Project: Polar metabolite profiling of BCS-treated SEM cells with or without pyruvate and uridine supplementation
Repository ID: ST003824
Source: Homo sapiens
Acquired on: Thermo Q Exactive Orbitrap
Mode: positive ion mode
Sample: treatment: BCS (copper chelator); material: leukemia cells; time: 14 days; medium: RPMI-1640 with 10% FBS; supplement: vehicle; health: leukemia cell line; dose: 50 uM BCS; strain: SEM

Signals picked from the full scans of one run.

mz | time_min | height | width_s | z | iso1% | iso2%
838.548 | 1.73 | 1.8e6 | 7 | 1 | 44 | -
577.516 | 1.73 | 1.2e6 | 7 | 1 | 49 | -
385.272 | 1.73 | 9.2e5 | 8 | 1 | 27 | -
885.540 | 1.73 | 6.3e5 | 7 | - | - | -
790.552 | 1.76 | 7.5e6 | 7 | 1 | 46 | 24
904.584 | 1.76 | 6.8e6 | 9 | 1 | 53 | 22
627.529 | 1.76 | 6.0e6 | 9 | 1 | 42 | 12
902.387 | 1.76 | 3.0e6 | 7 | 1 | 64 | -
887.556 | 1.76 | 2.5e6 | 9 | 1 | 61 | 22
885.359 | 1.76 | 2.4e6 | 7 | 1 | 54 | 14
836.533 | 1.76 | 1.5e6 | 7 | 1 | 53 | -
812.538 | 1.76 | 1.4e6 | 7 | 1 | 48 | -
840.563 | 1.76 | 1.3e6 | 7 | 1 | 46 | 19
788.536 | 1.76 | 1.3e6 | 9 | 1 | 44 | -
762.519 | 1.76 | 1.2e6 | 7 | 1 | 47 | 41
902.568 | 1.76 | 1.0e6 | 9 | 1 | 54 | -
605.548 | 1.76 | 9.6e5 | 9 | 1 | 45 | -
625.513 | 1.76 | 8.9e5 | 7 | 1 | 43 | -
814.552 | 1.76 | 6.6e5 | 9 | 1 | 57 | -
674.279 | 1.78 | 3.1e6 | 7 | 1 | 25 | -
750.532 | 1.78 | 2.8e6 | 10 | 1 | 51 | -
538.519 | 1.78 | 1.7e6 | 7 | 1 | 39 | -
663.449 | 1.78 | 1.3e6 | 7 | 1 | 45 | -
869.364 | 1.78 | 1.2e6 | 7 | 1 | 63 | -
90.065 | 1.78 | 1.1e6 | 4 | - | - | -
676.294 | 1.78 | 1.0e6 | 7 | 1 | 32 | -
658.288 | 1.78 | 9.7e5 | 7 | - | - | -
520.507 | 1.78 | 8.4e5 | 6 | 1 | 45 | -
654.327 | 1.78 | 8.3e5 | 9 | - | - | -
748.517 | 1.78 | 8.1e5 | 7 | 1 | 46 | -
691.306 | 1.78 | 7.8e5 | 6 | - | - | -
680.472 | 1.78 | 7.6e5 | 7 | 1 | 56 | -
84.619 | 1.78 | 7.5e5 | 16 | - | - | -
391.282 | 1.81 | 1.4e7 | 7 | 1 | 25 | -
768.544 | 1.81 | 1.2e7 | 13 | 1 | 48 | 21
752.548 | 1.81 | 5.2e6 | 13 | 1 | 49 | 18
766.528 | 1.81 | 4.9e6 | 12 | 1 | 48 | -
149.023 | 1.81 | 4.5e6 | 9 | 1 | 12 | -
724.521 | 1.81 | 4.3e6 | 12 | 1 | 45 | 15
684.195 | 1.81 | 1.1e6 | 12 | 1 | 60 | 57
778.566 | 1.81 | 9.9e5 | 13 | 1 | 54 | -
87.622 | 1.81 | 8.0e5 | 6 | - | - | -
90.177 | 1.81 | 7.9e5 | 7 | - | - | -
371.313 | 1.81 | 7.8e5 | 7 | - | - | -
834.594 | 1.83 | 8.4e6 | 10 | 1 | 53 | -
832.579 | 1.83 | 7.2e6 | 10 | 1 | 50 | -
794.560 | 1.83 | 2.3e6 | 10 | 1 | 58 | -
105.032 | 1.83 | 1.9e6 | 6 | - | - | -
89.842 | 1.83 | 1.7e6 | 10 | - | - | -
830.563 | 1.83 | 1.6e6 | 12 | 1 | 66 | -
860.605 | 1.83 | 1.5e6 | 10 | 1 | 46 | -
854.559 | 1.83 | 1.4e6 | 10 | 1 | 58 | -
118.064 | 1.83 | 1.3e6 | 9 | - | - | -
740.517 | 1.83 | 1.3e6 | 12 | 1 | 48 | -
798.591 | 1.83 | 1.2e6 | 15 | 1 | 52 | -
742.531 | 1.83 | 9.6e5 | 10 | 1 | 34 | -
804.546 | 1.83 | 9.0e5 | 12 | - | - | -
89.953 | 1.83 | 8.6e5 | 9 | - | - | -
822.594 | 1.83 | 8.3e5 | 13 | 1 | 66 | -
716.516 | 1.83 | 7.3e5 | 13 | 1 | 45 | -
760.575 | 1.85 | 9.7e7 | 15 | 1 | 46 | 13
786.592 | 1.85 | 5.7e7 | 13 | 1 | 48 | -
810.593 | 1.85 | 3.8e7 | 13 | 1 | 47 | 23
732.548 | 1.85 | 3.4e7 | 13 | 1 | 41 | -
808.578 | 1.85 | 3.3e7 | 12 | 1 | 53 | -
788.607 | 1.85 | 3.0e7 | 16 | 1 | 49 | 12
758.560 | 1.85 | 2.9e7 | 12 | 1 | 49 | -
782.561 | 1.85 | 2.8e7 | 12 | 1 | 46 | -
784.575 | 1.85 | 1.4e7 | 12 | 1 | 47 | -
442.035 | 1.85 | 1.3e7 | 7 | 1 | 16 | 9
746.564 | 1.85 | 1.0e7 | 15 | 1 | 47 | 13
806.562 | 1.85 | 8.1e6 | 12 | 1 | 54 | -
836.604 | 1.85 | 7.9e6 | 12 | 1 | 54 | -
744.548 | 1.85 | 5.9e6 | 15 | 1 | 47 | -
768.580 | 1.85 | 5.6e6 | 10 | 1 | 47 | 16
794.597 | 1.85 | 5.4e6 | 13 | 1 | 47 | -
772.576 | 1.85 | 4.9e6 | 13 | 1 | 50 | -
730.533 | 1.85 | 4.9e6 | 12 | 1 | 42 | -
84.508 | 1.85 | 4.8e6 | 12 | - | - | -
774.591 | 1.85 | 4.6e6 | 15 | 1 | 47 | -
780.545 | 1.85 | 4.2e6 | 10 | 1 | 50 | -
474.007 | 1.85 | 4.2e6 | 10 | 1 | 19 | 15
746.600 | 1.85 | 4.1e6 | 16 | 1 | 48 | -
766.565 | 1.85 | 4.1e6 | 12 | 1 | 56 | -
796.612 | 1.85 | 3.2e6 | 13 | 1 | 50 | 11
718.568 | 1.85 | 3.2e6 | 15 | 1 | 49 | -
756.544 | 1.85 | 3.1e6 | 12 | 1 | 51 | -
814.625 | 1.85 | 3.0e6 | 15 | 1 | 48 | -
718.531 | 1.85 | 2.9e6 | 13 | 1 | 36 | -
87.399 | 1.85 | 2.7e6 | 13 | - | - | -
796.576 | 1.85 | 2.5e6 | 13 | 1 | 45 | -
858.590 | 1.85 | 2.5e6 | 10 | 1 | 45 | -
84.620 | 1.85 | 2.2e6 | 13 | - | - | -
744.585 | 1.85 | 2.1e6 | 15 | 1 | 47 | -
792.582 | 1.85 | 2.0e6 | 10 | 1 | 67 | -
856.574 | 1.85 | 2.0e6 | 10 | 1 | 60 | -
90.066 | 1.85 | 1.7e6 | 9 | - | - | -
81.394 | 1.85 | 1.7e6 | 12 | - | - | -
84.284 | 1.85 | 1.4e6 | 10 | - | - | -
86.951 | 1.85 | 1.4e6 | 10 | - | - | -
